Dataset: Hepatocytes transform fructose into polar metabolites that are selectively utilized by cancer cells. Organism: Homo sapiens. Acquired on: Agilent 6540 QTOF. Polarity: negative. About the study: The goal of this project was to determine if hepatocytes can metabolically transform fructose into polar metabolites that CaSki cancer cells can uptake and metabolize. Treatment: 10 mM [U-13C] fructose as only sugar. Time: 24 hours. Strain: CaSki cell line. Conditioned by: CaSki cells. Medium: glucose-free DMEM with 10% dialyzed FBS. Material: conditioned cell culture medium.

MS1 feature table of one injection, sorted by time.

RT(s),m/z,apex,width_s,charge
365,198.059,1.0e3,10,-
365,358.918,6.8e2,20,-
365,266.059,6.3e2,7,-
365,259.935,5.9e2,5,-
366,164.016,1.4e3,17,-
366,719.595,9.9e2,22,-
366,324.986,9.9e2,5,-
366,152.885,9.4e2,11,-
366,540.524,8.6e2,57,-
366,408.633,8.0e2,10,-
366,258.927,8.0e2,31,-
366,616.459,7.6e2,7,-
366,350.865,7.6e2,9,-
366,314.729,6.7e2,7,-
366,974.146,6.7e2,8,-
367,365.249,1.6e3,29,-
367,186.832,1.3e3,27,-
367,173.972,1.3e3,19,-
367,200.062,8.0e2,12,-
367,161.050,7.8e2,16,-
367,227.201,6.6e2,12,-
367,203.085,6.1e2,5,-
367,119.948,5.9e2,11,-
368,325.188,1.3e3,34,-
368,332.159,1.2e3,23,-
368,280.986,1.1e3,38,-
368,255.939,7.9e2,7,-
368,436.897,7.7e2,32,-
369,395.278,9.7e2,28,-
369,674.406,7.5e2,8,-
370,419.184,1.5e3,22,-
370,334.000,9.7e2,15,-
370,257.942,9.2e2,19,-
370,367.245,8.0e2,25,-
370,972.150,7.6e2,5,-
370,542.521,6.5e2,12,-
370,166.013,6.5e2,14,-
371,171.004,9.7e2,14,-
371,672.421,5.8e2,8,-
372,313.911,1.9e3,18,-
372,438.967,1.0e3,7,-
372,238.111,9.8e2,11,-
372,212.036,7.8e2,11,-
372,394.288,6.9e2,5,-
372,672.408,6.4e2,13,-
372,488.973,6.3e2,8,-
372,455.985,6.1e2,9,-
372,676.408,5.4e2,9,-
373,354.011,1.3e3,17,-
373,171.000,1.2e3,14,-
373,172.968,1.1e3,19,-
373,438.971,9.9e2,26,-
373,284.273,8.4e2,24,-
373,738.598,6.5e2,16,-
373,390.660,6.4e2,20,-
373,956.173,5.5e2,12,-
374,418.187,1.3e3,28,-
374,353.020,7.7e2,10,-
374,688.390,7.3e2,23,-
374,121.030,6.1e2,10,-
375,255.038,1.3e3,7,-
375,257.044,1.2e3,11,-
375,314.729,8.3e2,8,-
375,355.919,6.6e2,6,-
375,61.059,6.1e2,8,-
375,244.789,5.9e2,12,-
376,274.055,1.5e3,8,-
376,325.193,1.4e3,6,-
376,737.597,1.1e3,15,-
376,350.872,6.0e2,8,-
376,524.549,5.7e2,26,-
376,598.483,5.6e2,7,-
377,328.172,1.2e3,25,-
377,188.045,1.2e3,9,-
377,334.008,9.3e2,12,-
377,166.056,9.0e2,10,-
377,319.997,7.6e2,16,-
377,132.042,7.3e2,5,-
377,114.940,7.1e2,9,-
377,218.044,6.2e2,10,-
377,347.141,6.2e2,6,-
378,276.101,1.5e3,8,-
378,173.970,1.1e3,18,-
378,178.844,9.7e2,30,-
379,332.702,1.2e3,21,-
379,236.933,1.0e3,29,-
379,218.967,9.6e2,9,-
379,257.937,9.5e2,9,-
379,176.846,8.0e2,18,-
379,392.656,6.6e2,23,-
379,351.147,6.3e2,10,-
379,480.564,6.2e2,7,-
379,538.526,6.2e2,14,-
379,988.122,5.7e2,13,-
379,674.416,5.7e2,7,-
380,336.901,1.1e3,9,-
380,261.037,9.5e2,12,-
380,686.399,6.1e2,13,-
380,315.910,6.1e2,6,-
380,406.636,5.6e2,7,-
380,988.142,5.6e2,15,-
381,294.181,1.4e3,33,-
381,332.157,1.2e3,7,-
381,201.116,1.1e3,17,-
381,280.989,9.6e2,10,-
381,175.968,9.5e2,29,-
381,311.171,9.3e2,31,-
382,259.131,1.7e3,10,-
382,316.727,1.3e3,38,-
382,199.071,1.2e3,27,-
382,338.977,1.2e3,16,-
382,280.985,1.1e3,9,-
382,164.020,8.9e2,10,-
382,339.202,7.5e2,14,-
382,408.630,7.0e2,11,-
382,390.893,6.6e2,22,-
382,319.245,6.0e2,12,-
383,171.003,1.3e3,11,-
383,89.970,9.7e2,7,-
383,242.791,8.3e2,20,-
383,217.109,7.1e2,8,-
383,200.955,6.8e2,7,-
383,131.959,6.0e2,9,-
384,176.964,1.8e3,38,-
384,419.179,1.4e3,9,-
384,196.063,1.4e3,18,-
384,199.074,1.4e3,13,-
384,237.118,1.3e3,7,-
384,1019.314,1.1e3,15,1
384,159.000,1.0e3,5,-
384,164.015,9.6e2,10,-
384,466.588,7.5e2,16,-
385,140.980,2.0e3,7,-
385,169.100,1.5e3,25,-
385,259.126,1.5e3,7,-
385,104.000,1.3e3,24,-
385,305.085,7.8e2,6,-
385,117.019,7.3e2,7,-
385,464.593,7.0e2,28,-
385,195.814,6.3e2,12,-
386,276.107,1.8e3,12,-
386,142.975,1.4e3,8,-
386,258.767,1.2e3,9,-
386,87.975,1.0e3,5,-
386,245.107,9.8e2,6,-
386,306.061,9.6e2,8,-
386,170.855,9.0e2,12,-
386,319.098,8.7e2,14,-
386,180.990,8.1e2,11,-
386,253.077,8.0e2,12,-
386,334.915,7.3e2,8,-
386,320.000,6.9e2,10,-
386,254.073,6.1e2,7,-
386,98.026,6.0e2,8,-
387,330.033,1.9e3,8,-
387,367.030,1.8e3,13,-
387,224.056,1.8e3,8,-
387,258.771,1.2e3,11,-
387,145.063,1.1e3,9,-
387,144.030,1.1e3,10,-
387,80.976,1.0e3,13,-
387,181.039,9.0e2,11,-
387,270.081,8.6e2,5,-
387,270.986,8.4e2,8,-
387,418.181,7.8e2,6,-
387,330.702,7.5e2,18,-
387,122.991,6.5e2,7,-
387,60.009,6.1e2,10,-
388,161.056,1.5e3,11,-
388,574.128,1.5e3,9,-
388,267.060,1.0e3,8,-
388,323.079,1.0e3,8,-
388,342.109,9.9e2,12,-
388,334.696,9.0e2,14,-
388,287.047,7.8e2,6,-
388,127.052,6.9e2,6,-
389,230.997,1.1e3,6,-
389,333.120,1.0e3,9,-
389,137.039,8.8e2,16,-
389,317.135,8.1e2,9,-
389,256.065,7.2e2,8,-
389,184.072,6.9e2,7,-
390,134.039,1.7e3,9,-
390,257.940,1.0e3,14,-
390,412.144,9.6e2,6,-
391,288.980,1.9e3,6,-
391,135.944,8.4e2,10,-
391,338.030,5.7e2,4,-
391,143.031,5.4e2,6,-
392,167.839,1.7e3,11,-
393,171.835,1.1e3,45,-
393,149.003,8.4e2,8,-
393,240.996,7.3e2,4,-
393,237.128,6.5e2,10,-
394,156.910,1.0e3,5,-
394,120.949,7.3e2,8,-
394,281.249,5.8e2,9,-
395,112.987,1.8e3,122,-
396,138.942,7.1e2,23,-
397,166.962,7.9e2,7,-
397,172.885,7.8e2,10,-
398,151.000,2.0e3,95,-
398,294.185,8.5e2,7,-
398,212.917,6.4e2,12,-
400,223.800,8.5e2,7,-
400,290.991,5.6e2,12,-
401,314.121,6.6e2,11,-
401,188.079,6.5e2,8,-
402,294.077,1.0e3,17,-
402,329.106,7.2e2,5,-
402,97.979,6.1e2,8,-
402,253.217,5.4e2,10,-
403,138.042,1.6e3,10,-
403,350.869,1.2e3,22,-
403,321.118,1.2e3,19,-
403,117.960,1.1e3,15,-
403,140.986,1.0e3,10,-
403,272.984,5.7e2,7,-
404,325.132,1.5e3,6,-
404,259.011,1.4e3,11,-
404,147.959,1.1e3,16,-
404,212.838,8.9e2,8,-
404,227.203,8.0e2,22,-
404,95.065,6.7e2,15,-
404,611.078,6.0e2,7,-
405,350.873,1.4e3,31,-
405,295.084,8.3e2,7,-
405,168.059,6.5e2,5,-
405,115.005,5.6e2,11,-
406,130.088,8.7e2,28,-
406,982.002,8.2e2,21,-
407,188.986,1.7e3,22,-
407,131.983,7.8e2,8,-
407,286.557,7.7e2,15,-
407,57.033,7.1e2,53,-
407,178.843,7.1e2,11,-
408,287.056,1.3e3,11,-
408,147.961,1.1e3,7,-
408,121.031,6.6e2,6,-
409,280.991,9.8e2,35,-
409,240.998,8.1e2,14,-
409,261.012,7.0e2,20,-
409,98.023,5.5e2,16,-
410,284.271,1.4e3,94,-
410,490.965,8.4e2,13,-
410,273.096,8.3e2,8,-
410,180.992,7.3e2,9,-
410,340.990,7.2e2,33,-
410,276.106,6.8e2,9,-
410,338.968,6.3e2,9,-
410,282.982,6.0e2,10,-
411,215.035,1.2e3,19,-
411,127.898,8.4e2,16,-
411,327.102,6.8e2,9,-
411,290.995,6.3e2,22,-
411,210.084,6.1e2,11,-
412,237.125,9.8e2,26,-
412,76.037,8.3e2,5,-
412,139.986,8.1e2,14,-
412,147.031,7.1e2,9,-
412,311.173,6.6e2,19,-
413,259.010,1.6e3,10,-
413,256.240,1.4e3,78,-
413,230.990,1.3e3,29,-
413,475.134,6.2e2,10,-
413,216.836,6.0e2,9,-
414,289.057,1.8e3,8,-
414,173.004,8.7e2,10,-
414,115.000,8.4e2,11,-
414,338.907,6.5e2,13,-
414,271.085,6.4e2,14,-
414,119.040,6.3e2,10,-
415,143.023,1.2e3,26,-
415,214.838,9.8e2,31,-
415,127.900,8.5e2,27,-
415,143.108,6.7e2,38,-
416,165.045,1.5e3,10,-
416,150.099,8.1e2,8,-
416,114.054,7.1e2,7,-
416,87.022,6.6e2,12,-
416,145.982,6.0e2,12,-
417,230.992,1.4e3,13,-
417,135.947,9.9e2,10,-
417,282.090,7.3e2,4,-
417,347.137,7.3e2,8,-
417,430.065,6.5e2,11,-
417,372.977,5.5e2,5,-
418,161.045,1.2e3,10,-
418,243.038,7.9e2,18,-
418,259.080,7.7e2,9,-
419,283.064,1.7e3,11,-
419,343.123,1.7e3,12,-
419,158.991,1.5e3,7,-
419,114.021,1.2e3,15,-
419,98.026,6.6e2,26,-
419,125.055,6.1e2,13,-
419,149.004,6.0e2,8,-
420,153.061,1.7e3,25,-
420,75.000,7.3e2,32,-
420,353.153,5.7e2,6,-
421,480.268,1.7e3,33,-
421,105.123,1.6e3,25,-
421,136.150,1.3e3,15,-
421,154.164,1.3e3,11,-
421,121.032,1.1e3,28,-
421,408.118,1.1e3,17,-
421,102.048,1.0e3,27,-
421,383.030,7.3e2,13,-
421,180.997,6.4e2,8,-
421,376.139,6.4e2,10,-
421,304.137,6.2e2,9,-
421,138.052,6.1e2,14,-
421,360.986,5.9e2,9,-
421,115.077,5.8e2,7,-
421,278.126,5.6e2,13,-
422,104.036,1.9e3,17,-
422,248.203,1.7e3,10,-
422,215.039,1.2e3,16,-
422,104.058,1.2e3,10,-
422,58.030,1.1e3,42,-
422,151.061,1.0e3,22,-
422,77.016,9.7e2,29,-
422,87.028,8.6e2,13,-
422,395.108,7.8e2,6,-
422,312.020,6.7e2,10,-
422,60.047,5.4e2,14,-
422,344.131,5.3e2,6,-
423,303.130,8.6e2,20,-
423,288.979,8.4e2,22,-
423,152.009,6.5e2,5,-
423,180.841,6.2e2,16,-
423,261.008,5.7e2,6,-
423,497.250,5.6e2,17,-
424,283.067,1.9e3,24,-
424,399.000,1.7e3,34,-
424,188.987,1.5e3,19,-
424,356.179,1.2e3,10,-
424,133.014,1.1e3,22,-
424,411.120,9.5e2,17,-
425,183.070,1.9e3,28,-
425,89.039,1.7e3,17,-
425,169.079,1.6e3,25,-
425,120.055,1.6e3,22,-
425,60.016,1.4e3,31,-
425,211.075,1.2e3,36,-
425,187.014,1.1e3,18,-
425,162.079,8.8e2,39,-
425,131.987,7.5e2,9,-
425,327.098,7.3e2,6,-
425,210.079,6.4e2,19,-
426,62.053,1.0e3,31,-
426,237.129,9.1e2,32,-
426,138.058,9.0e2,8,-
426,139.011,8.4e2,21,-
426,86.052,8.2e2,24,-
426,265.153,7.5e2,20,-
426,266.030,7.4e2,9,-
426,358.987,6.7e2,20,-
426,594.967,6.3e2,42,-
426,337.020,6.2e2,19,-
427,104.041,1.8e3,11,-
427,325.188,9.6e2,15,-
427,511.270,8.2e2,13,-
427,391.147,7.8e2,6,-
427,388.979,6.7e2,18,-
428,287.048,1.5e3,5,-
428,369.159,1.4e3,15,-
428,327.095,8.2e2,20,-
428,331.010,8.0e2,14,-
428,227.199,6.9e2,10,-
428,337.026,6.2e2,9,-
428,62.074,5.6e2,9,-
428,475.013,5.5e2,15,-
429,76.039,1.4e3,18,-
429,437.060,1.3e3,9,-
429,158.993,1.2e3,15,-
429,140.988,1.1e3,8,-
429,238.023,7.8e2,10,-
429,162.083,7.8e2,10,-
429,113.029,6.4e2,18,-
430,364.148,1.1e3,14,-
430,424.202,1.0e3,31,-
430,421.078,9.8e2,12,-
430,130.089,9.0e2,14,-
430,329.110,8.9e2,16,-
430,490.967,8.5e2,12,-
430,356.175,8.5e2,7,-
430,152.004,6.3e2,8,-
430,535.108,6.2e2,9,-
430,389.154,5.9e2,7,-
431,405.105,1.4e3,16,-
431,143.019,1.2e3,15,-
431,383.130,1.1e3,8,-
431,391.153,1.1e3,14,-
431,311.169,8.9e2,23,-
431,406.113,8.7e2,11,-
431,598.178,7.9e2,8,-
431,321.121,7.2e2,20,-
431,240.997,6.9e2,12,-
431,442.064,6.5e2,7,-
